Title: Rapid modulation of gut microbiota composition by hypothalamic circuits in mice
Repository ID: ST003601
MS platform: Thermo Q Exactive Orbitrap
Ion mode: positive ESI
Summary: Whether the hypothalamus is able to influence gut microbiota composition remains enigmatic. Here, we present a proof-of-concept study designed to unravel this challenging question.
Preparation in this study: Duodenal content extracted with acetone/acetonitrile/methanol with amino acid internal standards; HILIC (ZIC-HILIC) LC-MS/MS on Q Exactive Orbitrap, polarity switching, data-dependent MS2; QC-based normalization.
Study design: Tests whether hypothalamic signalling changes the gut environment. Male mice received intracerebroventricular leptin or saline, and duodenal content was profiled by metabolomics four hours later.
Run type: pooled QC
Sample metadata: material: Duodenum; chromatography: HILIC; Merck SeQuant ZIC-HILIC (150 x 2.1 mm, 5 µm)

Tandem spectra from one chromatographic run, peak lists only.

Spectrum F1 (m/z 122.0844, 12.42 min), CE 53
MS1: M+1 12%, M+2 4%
mz,intensity
77.091,100
83.060,18
74.207,16
67.252,16
59.665,15

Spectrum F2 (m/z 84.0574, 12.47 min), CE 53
mz,intensity
56.050,100
60.896,69

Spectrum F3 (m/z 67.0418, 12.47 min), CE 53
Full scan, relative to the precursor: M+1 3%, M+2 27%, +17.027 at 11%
mz,intensity
59.761,100
53.112,91
54.731,83
57.125,83

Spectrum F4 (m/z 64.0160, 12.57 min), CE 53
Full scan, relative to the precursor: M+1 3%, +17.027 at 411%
mz,intensity
64.018,100
62.127,32

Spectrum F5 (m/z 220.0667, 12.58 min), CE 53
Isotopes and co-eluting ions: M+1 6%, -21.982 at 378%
mz,intensity
220.067,100
177.061,35
87.977,27
87.083,21

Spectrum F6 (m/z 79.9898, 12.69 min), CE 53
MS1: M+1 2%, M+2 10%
mz,intensity
72.861,100
54.417,91
51.155,89
65.663,89

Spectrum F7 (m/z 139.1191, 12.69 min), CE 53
mz,intensity
92.110,100
92.002,26
121.040,17
74.086,14

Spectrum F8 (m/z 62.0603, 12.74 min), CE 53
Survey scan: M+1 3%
mz,intensity
62.060,100
51.646,11
56.848,11
55.058,11
55.554,11
59.839,11
58.484,11
54.277,11
55.944,10
55.089,10

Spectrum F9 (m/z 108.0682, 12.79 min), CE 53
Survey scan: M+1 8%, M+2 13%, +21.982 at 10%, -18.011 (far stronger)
mz,intensity
63.000,100
79.940,99
69.879,98

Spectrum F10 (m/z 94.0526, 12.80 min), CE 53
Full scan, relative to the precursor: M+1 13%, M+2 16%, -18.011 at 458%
mz,intensity
92.004,100
52.019,54
79.441,26
88.797,26
62.673,25
53.026,24
81.862,24

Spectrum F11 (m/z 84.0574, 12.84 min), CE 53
mz,intensity
56.050,100

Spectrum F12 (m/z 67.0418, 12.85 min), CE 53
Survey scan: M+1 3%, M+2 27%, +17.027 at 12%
mz,intensity
67.029,100
66.034,78
67.042,14
67.037,13

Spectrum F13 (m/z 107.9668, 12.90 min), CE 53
mz,intensity
92.003,100
63.000,57
67.042,54
84.099,50
56.988,44

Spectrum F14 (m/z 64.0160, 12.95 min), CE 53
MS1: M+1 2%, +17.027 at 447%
mz,intensity
64.018,100

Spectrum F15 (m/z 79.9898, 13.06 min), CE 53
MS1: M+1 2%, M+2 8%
mz,intensity
52.439,100
72.963,93
54.485,90
50.933,87
50.676,84

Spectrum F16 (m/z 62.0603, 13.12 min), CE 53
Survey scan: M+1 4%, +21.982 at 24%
mz,intensity
62.060,100

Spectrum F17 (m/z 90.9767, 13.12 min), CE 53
mz,intensity
73.084,100
50.016,81
71.466,67
66.489,66
89.152,63

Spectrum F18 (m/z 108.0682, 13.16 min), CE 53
mz,intensity
68.646,100
51.058,98
65.836,96

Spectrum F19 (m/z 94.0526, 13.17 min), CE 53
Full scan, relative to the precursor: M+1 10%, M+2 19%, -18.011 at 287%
mz,intensity
52.019,100
94.053,62
92.002,61
79.950,41
70.029,40

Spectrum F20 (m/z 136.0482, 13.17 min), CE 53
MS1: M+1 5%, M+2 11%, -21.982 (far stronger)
mz,intensity
119.035,100
91.054,43
92.025,42

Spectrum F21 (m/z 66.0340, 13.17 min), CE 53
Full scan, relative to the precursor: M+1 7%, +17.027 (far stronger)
mz,intensity
66.034,100
55.029,3

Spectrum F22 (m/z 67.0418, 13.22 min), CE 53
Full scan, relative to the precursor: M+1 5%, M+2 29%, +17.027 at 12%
mz,intensity
58.622,100
53.816,93
50.467,93
62.194,90

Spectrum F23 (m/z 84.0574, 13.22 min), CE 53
mz,intensity
56.050,100
84.056,91

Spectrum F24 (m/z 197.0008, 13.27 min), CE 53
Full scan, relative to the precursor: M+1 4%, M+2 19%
mz,intensity
109.063,100
60.057,93
129.529,70
97.699,70
86.688,66
73.476,65
53.626,60
54.396,59

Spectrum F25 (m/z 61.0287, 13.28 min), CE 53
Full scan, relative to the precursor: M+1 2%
mz,intensity
61.084,100
61.040,96
61.029,42
59.986,19

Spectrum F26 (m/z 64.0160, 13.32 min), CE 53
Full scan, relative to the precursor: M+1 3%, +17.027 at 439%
mz,intensity
64.018,100
55.530,36
55.146,34

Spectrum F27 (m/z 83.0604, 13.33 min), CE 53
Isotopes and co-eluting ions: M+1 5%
mz,intensity
56.050,100

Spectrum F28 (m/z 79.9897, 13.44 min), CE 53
mz,intensity
62.464,100
51.933,95
60.043,86
74.624,79
59.550,79
62.795,78
51.691,73

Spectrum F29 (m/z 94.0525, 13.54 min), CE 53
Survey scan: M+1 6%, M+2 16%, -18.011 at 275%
mz,intensity
52.019,100
86.692,46
83.011,40
82.788,39
60.083,38
59.446,36
58.484,35

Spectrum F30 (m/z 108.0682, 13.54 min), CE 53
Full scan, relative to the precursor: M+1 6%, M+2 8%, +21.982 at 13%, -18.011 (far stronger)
mz,intensity
63.000,100
66.034,86
56.025,84
